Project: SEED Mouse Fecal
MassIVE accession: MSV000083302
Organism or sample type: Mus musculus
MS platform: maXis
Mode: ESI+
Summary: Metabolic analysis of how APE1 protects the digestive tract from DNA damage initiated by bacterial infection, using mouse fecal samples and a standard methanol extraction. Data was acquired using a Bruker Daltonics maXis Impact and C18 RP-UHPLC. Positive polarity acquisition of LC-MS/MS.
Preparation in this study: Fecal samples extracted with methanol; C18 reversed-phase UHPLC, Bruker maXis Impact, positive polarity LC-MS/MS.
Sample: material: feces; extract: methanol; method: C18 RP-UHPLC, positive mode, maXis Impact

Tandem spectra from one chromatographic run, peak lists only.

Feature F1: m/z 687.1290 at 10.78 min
687.1287: 999 / 685.5673: 7 / 685.4366: 10 / 679.4535: 12 / 621.4118: 8 / 563.3730: 10 / 554.3644: 6 / 525.3468: 8 / 505.3296: 8 / 496.8239: 7 / 496.3250: 11 / 467.8040: 7 / 467.3043: 13 / 447.2892: 12 / 438.2830: 17 / 409.7626: 6 / 409.2625: 15 / 389.2480: 10 / 380.2415: 11 / 351.2216: 7 / 329.1547: 8 / 255.1172: 5 / 237.1053: 6 / 197.0769: 6 / 175.1312: 5 / 137.0564: 6 / 123.0400: 10 / 117.0892: 7

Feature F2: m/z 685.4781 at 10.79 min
682.4432: 331 / 682.1901: 337 / 680.4566: 342 / 679.4523: 679 / 621.4161: 661 / 563.3755: 553 / 554.3671: 311 / 525.3463: 551 / 505.3296: 580 / 496.8297: 382 / 496.3283: 626 / 467.3036: 779 / 447.2870: 999 / 438.7842: 490 / 438.2846: 699 / 409.2629: 666 / 389.2472: 699 / 380.2417: 600 / 371.2388: 323 / 331.2079: 355 / 329.1546: 519 / 209.0744: 312 / 181.0812: 424 / 137.0543: 418 / 123.0404: 566 / 117.0898: 322

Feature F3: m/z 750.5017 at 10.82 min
750.5010: 999 / 747.4108: 8 / 563.3671: 8 / 475.2977: 8 / 443.2190: 10 / 438.2852: 8 / 409.2605: 8 / 403.1936: 7 / 387.1979: 11 / 385.1807: 7 / 380.2451: 7 / 341.1548: 7 / 329.1531: 13 / 325.1583: 8 / 295.1450: 7 / 255.1174: 22 / 253.1010: 6 / 237.1085: 11 / 223.0912: 7 / 211.0925: 11 / 209.0768: 13 / 197.0764: 10 / 195.0973: 7 / 193.0817: 7 / 175.1300: 7 / 137.0556: 10 / 123.0402: 13 / 117.0905: 8

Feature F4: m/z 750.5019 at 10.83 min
750.5015: 999 / 737.4868: 7 / 679.4476: 8 / 475.2975: 7 / 447.2895: 9 / 446.7916: 8 / 446.2757: 7 / 443.2229: 8 / 417.2658: 9 / 405.2446: 8 / 403.1913: 9 / 389.2530: 8 / 387.1965: 10 / 385.1790: 8 / 359.2186: 7 / 329.1535: 13 / 271.1161: 8 / 269.1362: 10 / 267.1191: 8 / 255.1169: 12 / 211.0906: 11 / 209.0754: 9 / 197.0749: 10 / 195.0982: 11 / 193.0804: 9 / 181.0823: 9 / 137.0554: 16 / 123.0403: 30

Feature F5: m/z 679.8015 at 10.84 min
621.4106: 277 / 554.3660: 513 / 525.8479: 320 / 525.3430: 441 / 505.3313: 416 / 496.8232: 378 / 496.3232: 815 / 467.8078: 491 / 467.3021: 766 / 447.2868: 856 / 438.7855: 437 / 438.2838: 906 / 409.7646: 313 / 409.2642: 999 / 389.2487: 725 / 380.2437: 582 / 371.2380: 355 / 351.2223: 318 / 331.2076: 288 / 329.1569: 326 / 313.1954: 285 / 255.1154: 288 / 197.0771: 530 / 175.1308: 355 / 157.1013: 287 / 137.0571: 460 / 123.0400: 436 / 117.0904: 469

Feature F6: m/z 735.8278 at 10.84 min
735.8268: 999 / 733.6171: 8 / 733.4438: 8 / 687.7943: 12 / 687.4673: 20 / 687.1310: 22 / 686.7948: 26 / 679.4630: 8 / 511.3261: 10 / 505.3303: 10 / 424.2669: 9 / 415.1931: 11 / 409.2658: 9 / 403.1898: 10 / 389.2448: 9 / 381.1828: 8 / 351.2229: 9 / 329.1531: 13 / 255.1169: 9 / 237.1068: 10 / 209.0746: 10 / 197.0771: 15 / 195.0966: 10 / 193.0843: 8 / 183.0624: 10 / 181.0830: 11 / 137.0567: 14 / 123.0407: 31

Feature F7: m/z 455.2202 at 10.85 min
453.2381: 218 / 325.1623: 204 / 271.1118: 169 / 267.1184: 264 / 255.1185: 337 / 253.1012: 181 / 251.1216: 222 / 251.0866: 210 / 249.1093: 157 / 237.1077: 386 / 235.1283: 270 / 223.0922: 325 / 209.0765: 738 / 207.0964: 151 / 197.0757: 341 / 195.0976: 195 / 193.0811: 342 / 181.0810: 481 / 179.0999: 177 / 179.0644: 154 / 177.0854: 154 / 165.0861: 157 / 163.0717: 208 / 138.0630: 206 / 137.0562: 276 / 125.0205: 153 / 123.0408: 999 / 121.0611: 238

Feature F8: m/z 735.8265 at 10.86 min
735.8257: 999 / 733.3461: 8 / 687.4589: 18 / 687.1289: 24 / 686.7933: 15 / 496.3197: 8 / 482.3092: 9 / 467.3007: 8 / 453.2864: 14 / 447.2943: 8 / 415.1935: 9 / 403.1915: 7 / 395.2449: 9 / 329.1545: 17 / 313.1571: 8 / 295.1487: 8 / 271.1109: 9 / 255.1187: 14 / 253.1022: 7 / 237.1057: 12 / 211.0935: 10 / 197.0758: 17 / 193.0818: 8 / 183.0601: 7 / 181.0819: 14 / 137.0547: 13 / 123.0409: 21 / 117.0892: 8

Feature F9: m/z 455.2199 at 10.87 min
455.2197: 319 / 453.2439: 263 / 453.2100: 232 / 325.1569: 174 / 281.1357: 143 / 269.1312: 157 / 267.1186: 281 / 255.1186: 183 / 253.1379: 156 / 253.1044: 181 / 251.1226: 380 / 237.1074: 340 / 235.1276: 188 / 223.0931: 243 / 221.1137: 195 / 209.0757: 787 / 197.0780: 400 / 195.0978: 337 / 193.0825: 414 / 183.0583: 214 / 181.0810: 424 / 179.1045: 146 / 177.0870: 200 / 165.0507: 256 / 163.0712: 151 / 137.0557: 359 / 123.0408: 999 / 121.0623: 153

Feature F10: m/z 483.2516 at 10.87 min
483.2484: 456 / 481.2704: 242 / 481.2328: 270 / 353.1876: 167 / 309.1656: 253 / 295.1479: 281 / 293.1684: 253 / 293.1343: 187 / 277.1403: 166 / 253.1010: 197 / 251.1221: 249 / 237.1083: 530 / 235.1269: 213 / 223.0908: 351 / 209.0767: 319 / 197.0756: 210 / 195.0965: 297 / 193.0804: 238 / 183.0610: 208 / 181.0825: 491 / 179.1007: 195 / 179.0662: 238 / 177.0853: 211 / 165.0506: 193 / 163.0705: 209 / 137.0562: 383 / 123.0404: 999 / 121.0604: 261

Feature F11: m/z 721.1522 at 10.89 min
721.1503: 999 / 719.4634: 18 / 719.2184: 21 / 718.9632: 27 / 718.7122: 29 / 718.4681: 23 / 563.3707: 13 / 431.2746: 12 / 403.1909: 18 / 397.1830: 15 / 385.1806: 12 / 367.1691: 12 / 343.1662: 12 / 329.1534: 27 / 271.1135: 12 / 267.1192: 19 / 255.1194: 29 / 253.1026: 12 / 251.1217: 15 / 211.0917: 19 / 209.0792: 18 / 197.0761: 29 / 195.0997: 21 / 193.0798: 16 / 183.0624: 12 / 181.0817: 30 / 137.0566: 22 / 123.0412: 59

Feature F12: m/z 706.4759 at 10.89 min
706.4741: 999 / 687.1265: 28 / 686.7923: 30 / 467.3011: 16 / 447.2885: 17 / 415.1906: 18 / 409.2631: 15 / 403.1882: 30 / 399.1954: 17 / 387.1978: 29 / 385.1848: 18 / 341.1537: 19 / 329.1541: 48 / 295.1442: 16 / 267.1177: 17 / 255.1176: 25 / 251.1237: 18 / 237.1085: 28 / 221.1116: 17 / 211.0922: 18 / 209.0765: 24 / 197.0756: 42 / 195.0976: 16 / 193.0804: 17 / 181.0814: 29 / 179.0654: 14 / 137.0557: 21 / 123.0408: 49

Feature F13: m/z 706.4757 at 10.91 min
706.4752: 999 / 686.7960: 16 / 679.4513: 12 / 621.4126: 10 / 505.3277: 12 / 467.3026: 14 / 447.2877: 14 / 438.2844: 18 / 409.2628: 14 / 403.1906: 15 / 389.2490: 13 / 387.1952: 9 / 385.1784: 17 / 380.2403: 10 / 351.2213: 12 / 329.1544: 28 / 269.1345: 9 / 267.1200: 10 / 255.1185: 18 / 211.0912: 15 / 209.0774: 19 / 197.0775: 18 / 195.0987: 12 / 181.0828: 16 / 179.1038: 11 / 137.0560: 17 / 123.0410: 31 / 117.0899: 13

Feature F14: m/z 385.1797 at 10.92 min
385.1753: 145 / 383.2322: 95 / 383.1992: 100 / 383.1626: 140 / 295.1468: 98 / 256.1235: 88 / 255.1180: 999 / 253.1378: 105 / 253.1032: 194 / 251.1253: 144 / 237.1069: 235 / 225.0694: 77 / 223.0909: 168 / 209.0749: 95 / 197.0756: 183 / 195.0963: 196 / 183.0609: 592 / 181.0807: 343 / 179.1042: 214 / 179.0644: 294 / 165.0492: 126 / 163.0739: 127 / 151.0344: 82 / 138.0647: 150 / 137.0550: 183 / 125.0203: 78 / 123.0405: 453 / 121.0617: 310

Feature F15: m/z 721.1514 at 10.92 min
721.1505: 999 / 719.4641: 10 / 719.2168: 10 / 718.9661: 18 / 718.7202: 10 / 718.4597: 15 / 685.4308: 9 / 467.3004: 10 / 460.2934: 9 / 409.2603: 10 / 399.1975: 10 / 389.2485: 10 / 387.1972: 10 / 385.1801: 9 / 345.1489: 11 / 329.1536: 17 / 271.1142: 10 / 269.1360: 9 / 255.1174: 17 / 237.1086: 13 / 211.0917: 11 / 209.0785: 17 / 197.0764: 24 / 195.0961: 10 / 181.0818: 11 / 137.0558: 15 / 123.0402: 23 / 117.0896: 10

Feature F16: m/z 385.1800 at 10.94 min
385.1786: 157 / 295.1496: 110 / 255.1181: 999 / 253.1397: 94 / 253.1023: 108 / 251.1194: 83 / 237.1070: 260 / 223.0929: 139 / 211.0904: 80 / 209.0766: 128 / 197.0764: 263 / 195.0972: 155 / 193.0823: 89 / 183.0607: 474 / 182.0857: 70 / 181.0819: 413 / 179.1017: 121 / 179.0668: 175 / 165.0836: 84 / 165.0538: 110 / 164.0774: 114 / 163.0710: 86 / 139.0732: 132 / 138.0650: 109 / 137.0556: 291 / 125.0187: 82 / 123.0403: 593 / 121.0621: 239

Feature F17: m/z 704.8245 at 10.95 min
679.4509: 657 / 621.4147: 628 / 563.3718: 362 / 554.3683: 589 / 525.8465: 414 / 525.3461: 559 / 505.3312: 437 / 496.8254: 522 / 496.3219: 559 / 467.8071: 441 / 467.2998: 931 / 447.2911: 666 / 438.7861: 446 / 438.2827: 797 / 409.2642: 866 / 403.1874: 391 / 389.2496: 790 / 387.1940: 491 / 385.1762: 564 / 380.2429: 680 / 343.1735: 368 / 329.1530: 639 / 255.1182: 739 / 197.0765: 662 / 175.1295: 448 / 137.0568: 538 / 123.0408: 999 / 117.0894: 499

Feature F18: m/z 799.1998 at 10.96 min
799.1999: 999 / 797.3652: 9 / 493.2234: 10 / 467.3043: 13 / 461.2936: 13 / 409.2572: 12 / 403.1889: 13 / 385.1846: 10 / 369.1885: 10 / 351.1729: 11 / 329.1569: 10 / 311.1438: 12 / 295.1468: 13 / 271.1139: 11 / 255.1187: 19 / 251.1240: 16 / 237.1100: 21 / 223.0921: 9 / 211.0948: 12 / 209.0757: 13 / 197.0784: 21 / 195.0952: 16 / 181.0811: 15 / 177.1123: 12 / 177.0866: 9 / 137.0554: 18 / 123.0404: 26 / 89.0596: 13

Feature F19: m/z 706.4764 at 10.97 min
706.4757: 999 / 679.4500: 11 / 621.4127: 7 / 583.3878: 5 / 563.3735: 9 / 525.3469: 10 / 505.3307: 9 / 496.8228: 6 / 496.3254: 8 / 467.8070: 8 / 467.3051: 11 / 447.2874: 14 / 438.7837: 6 / 438.2829: 17 / 409.7626: 7 / 409.2623: 12 / 389.2492: 10 / 380.2415: 7 / 369.1845: 5 / 351.2202: 5 / 329.1530: 5 / 255.1178: 5 / 197.0758: 8 / 181.0827: 6 / 137.0555: 6 / 123.0407: 7

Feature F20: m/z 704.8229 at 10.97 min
680.4537: 272 / 679.4556: 420 / 621.4137: 616 / 563.3674: 487 / 554.3690: 421 / 525.8450: 264 / 525.3452: 372 / 505.3311: 558 / 496.8270: 426 / 496.3243: 489 / 467.8040: 273 / 467.3035: 999 / 447.2896: 657 / 438.7850: 407 / 438.2833: 801 / 409.7655: 302 / 409.2624: 679 / 389.2484: 411 / 387.1970: 270 / 380.2429: 437 / 329.1546: 673 / 313.1923: 272 / 209.0780: 364 / 197.0768: 369 / 195.0978: 264 / 181.0824: 305 / 123.0398: 648 / 117.0898: 338

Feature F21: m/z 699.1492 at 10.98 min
697.6187: 370 / 696.7037: 499 / 696.4515: 380 / 679.4498: 349 / 621.4127: 342 / 563.3704: 388 / 554.3678: 330 / 525.8527: 351 / 525.3455: 570 / 505.3289: 421 / 496.8242: 388 / 496.3243: 887 / 467.8062: 483 / 467.3028: 757 / 447.2903: 792 / 438.7842: 540 / 438.2842: 825 / 409.7644: 339 / 409.2643: 999 / 389.2475: 489 / 380.7428: 369 / 380.2418: 532 / 351.2215: 323 / 329.1533: 422 / 195.0984: 477 / 137.0560: 342 / 123.0410: 424 / 117.0897: 434

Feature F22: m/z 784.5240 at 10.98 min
784.5240: 999 / 781.7164: 9 / 781.4119: 8 / 497.3162: 10 / 496.3152: 7 / 447.2839: 7 / 439.2786: 7 / 438.2808: 7 / 387.1921: 8 / 369.1845: 8 / 345.1460: 7 / 329.1544: 8 / 285.1291: 8 / 255.1169: 8 / 253.1044: 8 / 237.1073: 13 / 223.0906: 9 / 197.0782: 13 / 195.0967: 10 / 182.0908: 8 / 181.0824: 10 / 179.1023: 8 / 137.0559: 9 / 124.0863: 14 / 123.0412: 19 / 122.0954: 14 / 117.0904: 8 / 99.0785: 8

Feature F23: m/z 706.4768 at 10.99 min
706.4764: 999 / 679.4537: 10 / 621.4139: 8 / 563.3712: 7 / 554.3657: 7 / 525.8455: 7 / 525.3433: 6 / 505.3312: 11 / 496.3251: 16 / 467.8081: 8 / 467.3066: 12 / 447.2873: 10 / 438.7841: 6 / 438.2850: 11 / 409.2621: 11 / 389.2478: 8 / 380.2421: 7 / 313.1963: 5 / 255.1180: 7 / 181.0815: 5 / 137.0554: 5 / 123.0402: 9 / 117.0896: 7

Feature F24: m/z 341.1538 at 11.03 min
341.1540: 293 / 339.1761: 100 / 339.1417: 136 / 311.1089: 77 / 281.0964: 67 / 269.1342: 92 / 267.1215: 70 / 255.1173: 296 / 253.1405: 70 / 249.1078: 91 / 235.1310: 59 / 225.0706: 86 / 221.1517: 65 / 211.0934: 185 / 210.0847: 80 / 209.0765: 999 / 207.0983: 72 / 197.0772: 129 / 195.0993: 74 / 193.0828: 81 / 183.0613: 473 / 181.0829: 251 / 179.0676: 64 / 138.0638: 66 / 137.0557: 134 / 123.0410: 337 / 121.0598: 126 / 97.0657: 92

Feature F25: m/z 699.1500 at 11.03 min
697.6203: 403 / 679.4507: 255 / 621.4149: 339 / 583.3836: 261 / 563.3720: 303 / 554.8670: 269 / 554.3713: 341 / 525.3452: 802 / 505.3313: 347 / 496.8260: 288 / 496.3231: 789 / 467.8057: 321 / 467.3042: 996 / 447.2905: 628 / 438.7825: 391 / 438.2835: 999 / 409.7638: 425 / 409.2620: 851 / 389.2471: 530 / 380.2428: 599 / 351.2232: 348 / 342.2171: 317 / 331.2082: 250 / 313.1939: 263 / 209.0753: 309 / 197.0758: 265 / 123.0408: 467 / 117.0890: 364

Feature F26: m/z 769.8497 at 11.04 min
769.8489: 999 / 767.6582: 7 / 467.8069: 8 / 417.2575: 8 / 411.1937: 9 / 409.2636: 8 / 409.2176: 9 / 403.1904: 7 / 369.1867: 10 / 341.1472: 9 / 329.1527: 9 / 295.1512: 8 / 283.1136: 7 / 271.1118: 10 / 267.1154: 9 / 255.1180: 12 / 251.1208: 8 / 237.1087: 13 / 223.0941: 11 / 221.1124: 9 / 211.0921: 11 / 209.0765: 10 / 197.0775: 17 / 195.0974: 14 / 193.0823: 10 / 181.0807: 13 / 137.0551: 10 / 123.0405: 24

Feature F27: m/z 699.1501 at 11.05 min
697.6285: 288 / 679.4548: 219 / 621.4114: 280 / 583.3865: 224 / 563.3718: 234 / 554.3669: 422 / 525.3430: 460 / 505.3292: 424 / 496.8269: 320 / 496.3242: 643 / 467.8105: 348 / 467.3048: 999 / 447.2899: 543 / 438.7847: 257 / 438.2849: 842 / 409.2612: 744 / 389.2500: 423 / 380.2406: 440 / 351.2203: 311 / 329.1546: 256 / 313.1967: 219 / 197.0776: 216 / 193.0820: 222 / 181.0823: 217 / 175.1314: 220 / 137.0559: 245 / 123.0414: 524 / 117.0898: 308

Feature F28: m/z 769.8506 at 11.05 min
769.8495: 999 / 767.6214: 8 / 767.4457: 8 / 767.3651: 10 / 533.8416: 8 / 467.3093: 8 / 443.2264: 9 / 417.2611: 9 / 409.2622: 10 / 403.1907: 11 / 385.1781: 9 / 369.1881: 9 / 329.1560: 10 / 293.1310: 10 / 267.1184: 12 / 255.1196: 14 / 253.1026: 14 / 237.1082: 12 / 235.1271: 9 / 223.0946: 11 / 211.0927: 10 / 209.0776: 12 / 197.0760: 17 / 193.0817: 10 / 181.0837: 11 / 179.1030: 12 / 137.0573: 16 / 123.0404: 18

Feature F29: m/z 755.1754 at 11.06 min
755.1746: 999 / 753.6376: 12 / 753.3959: 10 / 707.1434: 18 / 706.8070: 37 / 706.4774: 56 / 706.1449: 49 / 496.3246: 11 / 425.2106: 9 / 381.1861: 11 / 369.1877: 15 / 343.1645: 10 / 329.1534: 9 / 311.1453: 13 / 295.1476: 12 / 267.1201: 12 / 255.1193: 14 / 251.1237: 16 / 237.1103: 12 / 221.1150: 12 / 211.0926: 14 / 209.0771: 13 / 197.0778: 23 / 195.0989: 12 / 183.0641: 12 / 181.0828: 14 / 137.0567: 17 / 123.0404: 25

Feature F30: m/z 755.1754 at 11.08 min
755.1743: 999 / 753.6360: 12 / 707.1444: 14 / 706.8141: 26 / 706.4765: 35 / 706.1395: 23 / 511.3311: 10 / 453.2900: 9 / 385.1771: 10 / 381.1875: 13 / 329.1547: 11 / 313.1604: 9 / 311.1455: 9 / 271.1138: 9 / 269.1318: 10 / 267.1200: 15 / 255.1186: 11 / 253.1033: 10 / 237.1080: 10 / 211.0936: 14 / 209.0769: 15 / 197.0767: 20 / 195.0995: 9 / 193.0820: 9 / 181.0816: 15 / 179.0665: 9 / 137.0564: 13 / 123.0405: 17

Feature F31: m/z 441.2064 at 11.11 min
441.2042: 233 / 309.1670: 196 / 295.1483: 177 / 267.1189: 200 / 255.1168: 506 / 253.1003: 313 / 251.1240: 467 / 251.0878: 215 / 237.1422: 199 / 237.1086: 488 / 235.1281: 270 / 223.0936: 362 / 221.1143: 286 / 209.0787: 432 / 197.0775: 359 / 195.0971: 413 / 193.0827: 496 / 191.0690: 202 / 183.0601: 307 / 181.0814: 629 / 179.1011: 243 / 179.0662: 199 / 177.0866: 200 / 165.0515: 202 / 138.0625: 180 / 137.0568: 400 / 123.0411: 999 / 121.0614: 267

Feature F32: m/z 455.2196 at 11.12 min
455.2233: 290 / 453.2458: 200 / 325.1579: 222 / 267.1166: 195 / 265.1367: 193 / 265.1022: 161 / 255.1209: 259 / 253.1023: 278 / 251.1222: 227 / 237.1068: 336 / 235.1298: 208 / 223.0917: 260 / 221.1150: 202 / 209.0764: 560 / 197.0777: 248 / 195.0970: 284 / 193.0834: 238 / 183.0609: 250 / 181.0810: 405 / 179.1037: 232 / 179.0660: 160 / 177.0874: 160 / 165.0512: 185 / 163.0713: 181 / 153.0534: 158 / 137.0553: 313 / 123.0404: 999 / 121.0628: 345

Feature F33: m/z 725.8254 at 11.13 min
725.8245: 999 / 722.7179: 21 / 722.4679: 20 / 722.2199: 13 / 706.4825: 27 / 706.1434: 29 / 687.4449: 15 / 686.4335: 41 / 685.4307: 92 / 496.3228: 14 / 467.3039: 18 / 438.2848: 20 / 409.2612: 17 / 385.1815: 15 / 369.1829: 14 / 329.1562: 16 / 295.1483: 15 / 255.1190: 15 / 253.1049: 17 / 237.1072: 14 / 223.0896: 13 / 211.0905: 23 / 197.0752: 19 / 195.0981: 15 / 193.0813: 14 / 181.0827: 21 / 137.0562: 14 / 123.0403: 35

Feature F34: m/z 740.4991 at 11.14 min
740.4997: 999 / 737.4827: 17 / 467.3003: 14 / 431.2748: 16 / 403.1914: 19 / 385.1828: 12 / 365.1887: 13 / 341.1526: 18 / 329.1548: 22 / 307.1482: 13 / 295.1461: 13 / 267.1188: 16 / 255.1189: 20 / 253.1033: 14 / 251.1229: 15 / 249.1081: 13 / 235.1295: 14 / 223.0920: 17 / 221.1134: 14 / 211.0914: 13 / 209.0765: 20 / 197.0778: 35 / 195.0994: 17 / 193.0826: 20 / 181.0805: 31 / 177.0853: 12 / 137.0566: 24 / 123.0414: 42

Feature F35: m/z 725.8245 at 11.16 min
725.8245: 999 / 723.3663: 8 / 722.7244: 10 / 722.4714: 8 / 686.4352: 27 / 685.4333: 48 / 679.4612: 8 / 554.3670: 8 / 496.3242: 12 / 467.3044: 14 / 447.2895: 12 / 438.2839: 14 / 409.2641: 15 / 380.2390: 8 / 369.1864: 10 / 329.1550: 14 / 255.1193: 11 / 251.1230: 9 / 237.1090: 14 / 223.0914: 9 / 209.0775: 10 / 197.0779: 12 / 195.0965: 11 / 193.0810: 11 / 181.0821: 10 / 137.0553: 13 / 123.0408: 18 / 117.0903: 8

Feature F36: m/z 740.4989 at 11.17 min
740.4993: 999 / 737.4886: 13 / 447.2922: 8 / 425.2100: 9 / 409.2621: 11 / 403.1909: 8 / 385.1766: 11 / 381.1848: 9 / 369.1880: 11 / 343.1726: 8 / 341.1544: 10 / 329.1549: 17 / 323.1448: 10 / 271.1131: 12 / 267.1158: 10 / 255.1187: 24 / 253.1378: 9 / 251.1209: 8 / 237.1075: 17 / 211.0941: 14 / 209.0767: 24 / 197.0770: 21 / 195.0982: 14 / 193.0797: 11 / 181.0829: 22 / 137.0561: 18 / 123.0411: 38 / 117.0902: 8

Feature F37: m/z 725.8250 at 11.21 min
725.8248: 999 / 722.2219: 6 / 686.4360: 10 / 685.4319: 21 / 679.4577: 7 / 621.4136: 8 / 583.3885: 6 / 563.3686: 6 / 554.3701: 9 / 525.8467: 8 / 525.3472: 11 / 505.3305: 6 / 496.3277: 11 / 467.8103: 7 / 467.3062: 13 / 447.2903: 8 / 438.7850: 7 / 438.2854: 16 / 409.2645: 12 / 389.2472: 7 / 380.2419: 9 / 237.1075: 6 / 209.0761: 6 / 197.0774: 6 / 181.0833: 6 / 137.0567: 6 / 123.0408: 10 / 117.0902: 7

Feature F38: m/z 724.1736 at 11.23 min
722.4677: 293 / 722.2197: 418 / 721.4791: 291 / 686.4349: 263 / 685.4290: 999 / 679.4532: 619 / 621.4124: 437 / 563.3735: 283 / 554.8730: 288 / 554.3641: 384 / 525.8517: 360 / 525.3483: 586 / 505.3319: 484 / 496.8251: 286 / 496.3252: 679 / 467.8062: 513 / 467.3036: 690 / 447.2906: 389 / 438.7882: 320 / 438.2838: 632 / 409.7650: 304 / 409.2640: 737 / 389.2503: 500 / 380.2448: 558 / 329.1546: 290 / 137.0565: 316 / 123.0404: 262 / 117.0903: 313

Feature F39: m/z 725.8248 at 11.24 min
725.8246: 999 / 685.4327: 13 / 679.4567: 10 / 621.4134: 7 / 563.3737: 7 / 554.8699: 6 / 554.3651: 8 / 525.3457: 11 / 505.3326: 6 / 496.8275: 8 / 496.3242: 8 / 467.8100: 5 / 467.3045: 11 / 447.2912: 12 / 438.7867: 7 / 438.2844: 13 / 409.7700: 5 / 409.2629: 12 / 389.2471: 6 / 380.2455: 8 / 351.2198: 6 / 329.1567: 5 / 123.0406: 7 / 117.0903: 7

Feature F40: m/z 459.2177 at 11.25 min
457.3116: 192 / 457.2315: 208 / 403.2822: 161 / 329.1502: 177 / 325.1597: 140 / 311.1444: 149 / 295.1510: 160 / 271.1118: 129 / 269.1329: 250 / 267.1500: 123 / 267.1196: 233 / 255.1186: 809 / 251.1236: 151 / 237.1082: 296 / 223.0917: 232 / 211.0929: 238 / 209.0776: 201 / 197.0777: 607 / 195.0986: 228 / 193.0830: 320 / 183.0613: 493 / 181.0818: 477 / 179.0650: 201 / 165.0509: 159 / 138.0633: 188 / 137.0558: 522 / 123.0402: 999 / 121.0605: 139

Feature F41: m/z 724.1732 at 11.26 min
685.4316: 999 / 679.4551: 638 / 621.4163: 489 / 583.3865: 349 / 563.3680: 351 / 554.3657: 390 / 525.3441: 551 / 505.3287: 392 / 496.8277: 273 / 496.3286: 836 / 467.8079: 378 / 467.3054: 608 / 447.2914: 562 / 438.7860: 437 / 438.2829: 782 / 409.2635: 788 / 389.2468: 474 / 380.2426: 370 / 351.2216: 369 / 329.1534: 331 / 255.1183: 287 / 209.0775: 270 / 197.0773: 383 / 195.0971: 308 / 175.1312: 308 / 137.0567: 311 / 123.0403: 433 / 117.0915: 318

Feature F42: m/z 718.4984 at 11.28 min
679.4584: 308 / 583.3917: 319 / 554.3672: 334 / 525.8481: 392 / 525.3482: 718 / 505.3294: 378 / 496.8319: 402 / 496.3276: 840 / 467.8063: 391 / 467.3060: 994 / 447.2910: 607 / 438.7890: 452 / 438.2830: 999 / 429.2812: 310 / 409.7655: 383 / 409.2644: 921 / 389.2482: 489 / 380.2431: 614 / 351.2209: 417 / 329.1532: 322 / 255.1169: 312 / 211.0920: 345 / 209.0769: 328 / 181.0808: 405 / 175.1317: 410 / 137.0555: 308 / 123.0405: 472 / 117.0906: 399

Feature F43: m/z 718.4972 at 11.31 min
583.3895: 317 / 563.3746: 318 / 554.3700: 347 / 525.3487: 580 / 505.3339: 326 / 496.8282: 408 / 496.3236: 595 / 467.8076: 459 / 467.3051: 789 / 447.2895: 675 / 438.7857: 360 / 438.2838: 999 / 409.7665: 435 / 409.2643: 780 / 389.2483: 531 / 387.1930: 286 / 380.2434: 572 / 351.2220: 302 / 329.1543: 459 / 255.1181: 388 / 237.1092: 259 / 209.0765: 472 / 197.0775: 476 / 186.1222: 299 / 181.0822: 308 / 137.0571: 377 / 123.0399: 680 / 117.0892: 397

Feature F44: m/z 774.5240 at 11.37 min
774.5228: 999 / 771.3663: 15 / 726.4915: 15 / 726.1637: 23 / 725.8242: 33 / 725.4924: 16 / 443.2255: 11 / 438.2843: 13 / 424.2709: 18 / 419.1967: 11 / 403.1954: 12 / 399.2006: 12 / 397.1790: 16 / 385.1819: 15 / 381.1843: 16 / 329.1556: 26 / 267.1157: 11 / 255.1186: 21 / 253.1058: 11 / 237.1088: 14 / 209.0769: 24 / 197.0771: 29 / 195.0981: 29 / 193.0811: 13 / 181.0838: 18 / 179.0683: 13 / 137.0584: 20 / 123.0421: 23

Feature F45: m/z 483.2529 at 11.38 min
483.2570: 374 / 481.2418: 529 / 295.1478: 370 / 293.1360: 336 / 291.1569: 178 / 277.1382: 243 / 265.1022: 215 / 255.1153: 319 / 251.1250: 235 / 237.1073: 400 / 235.1298: 499 / 223.0910: 352 / 221.1117: 249 / 209.0766: 493 / 197.0770: 298 / 195.0984: 521 / 193.0819: 290 / 183.0623: 190 / 181.0825: 624 / 179.1035: 255 / 179.0666: 362 / 165.0517: 300 / 164.0808: 241 / 163.0723: 190 / 138.0633: 183 / 137.0565: 459 / 123.0411: 999 / 121.0615: 276

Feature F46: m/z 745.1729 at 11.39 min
745.1732: 999 / 743.3754: 20 / 726.4937: 12 / 726.1583: 20 / 725.8239: 22 / 725.4885: 31 / 525.3524: 14 / 467.3096: 14 / 443.2215: 15 / 441.2052: 13 / 409.2617: 18 / 403.1963: 14 / 387.1996: 14 / 385.1787: 20 / 369.1890: 15 / 329.1536: 21 / 311.1414: 14 / 255.1194: 18 / 253.1041: 15 / 237.1086: 16 / 211.0927: 13 / 209.0783: 17 / 197.0776: 24 / 195.0990: 23 / 193.0822: 15 / 181.0801: 16 / 137.0564: 29 / 123.0414: 33

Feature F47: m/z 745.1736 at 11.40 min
745.1733: 999 / 743.6086: 10 / 725.8231: 14 / 725.4863: 13 / 583.3941: 10 / 525.3474: 16 / 505.3313: 9 / 496.3264: 11 / 467.3056: 15 / 447.2924: 11 / 438.2867: 19 / 403.1925: 10 / 387.1991: 15 / 385.1815: 11 / 381.1863: 9 / 380.2466: 13 / 369.1861: 11 / 329.1554: 16 / 267.1203: 10 / 255.1165: 19 / 237.1091: 14 / 223.0916: 10 / 209.0764: 16 / 197.0768: 22 / 195.0983: 11 / 193.0814: 13 / 181.0830: 18 / 123.0415: 41

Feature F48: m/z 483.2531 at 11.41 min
483.2547: 309 / 481.2431: 400 / 353.1901: 169 / 297.1251: 179 / 295.1511: 446 / 293.1372: 174 / 279.1610: 204 / 279.1164: 165 / 277.1398: 262 / 265.1373: 165 / 255.1198: 370 / 253.1379: 192 / 251.1245: 323 / 237.1090: 601 / 235.1274: 300 / 235.0930: 183 / 223.0927: 410 / 209.0770: 432 / 195.0970: 391 / 193.0835: 290 / 183.0607: 179 / 181.0827: 549 / 179.1039: 191 / 179.0653: 477 / 177.0870: 228 / 137.0562: 331 / 123.0413: 999 / 121.0628: 259

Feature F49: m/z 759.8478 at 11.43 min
759.8485: 999 / 757.6561: 21 / 757.3820: 16 / 518.3445: 12 / 415.1924: 14 / 403.1935: 15 / 399.1953: 12 / 387.1968: 16 / 385.1774: 18 / 381.1814: 13 / 369.1866: 16 / 341.1549: 13 / 329.1537: 19 / 271.1124: 16 / 267.1179: 14 / 255.1190: 25 / 253.1051: 13 / 251.1255: 14 / 237.1085: 16 / 223.0925: 13 / 209.0768: 22 / 197.0780: 37 / 195.0984: 16 / 193.0823: 16 / 181.0856: 21 / 179.0670: 12 / 137.0573: 27 / 123.0404: 37

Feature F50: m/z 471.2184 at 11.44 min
471.2219: 185 / 469.2461: 131 / 309.1677: 112 / 297.1312: 107 / 295.1500: 128 / 283.1138: 115 / 281.1320: 148 / 267.1182: 245 / 265.1076: 121 / 255.1216: 303 / 253.1047: 148 / 251.1261: 107 / 251.0880: 130 / 237.1101: 227 / 223.0913: 334 / 209.0771: 513 / 207.0981: 126 / 197.0774: 278 / 195.0987: 245 / 193.0826: 274 / 183.0618: 178 / 182.0881: 134 / 181.0834: 389 / 179.0671: 166 / 138.0617: 124 / 137.0572: 186 / 123.0421: 999 / 121.0632: 156

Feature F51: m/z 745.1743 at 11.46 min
745.1737: 999 / 737.5015: 11 / 679.4573: 9 / 621.4134: 8 / 583.3900: 5 / 554.8768: 5 / 554.3680: 8 / 525.3458: 6 / 505.3340: 6 / 496.3282: 11 / 467.8119: 5 / 467.3056: 14 / 447.2909: 9 / 438.7877: 6 / 438.2838: 14 / 409.2654: 13 / 389.2499: 8 / 387.1968: 5 / 385.1809: 6 / 380.2448: 8 / 329.1555: 7 / 255.1172: 10 / 251.1233: 6 / 197.0767: 8 / 181.0827: 7 / 137.0566: 6 / 123.0411: 10 / 117.0903: 6
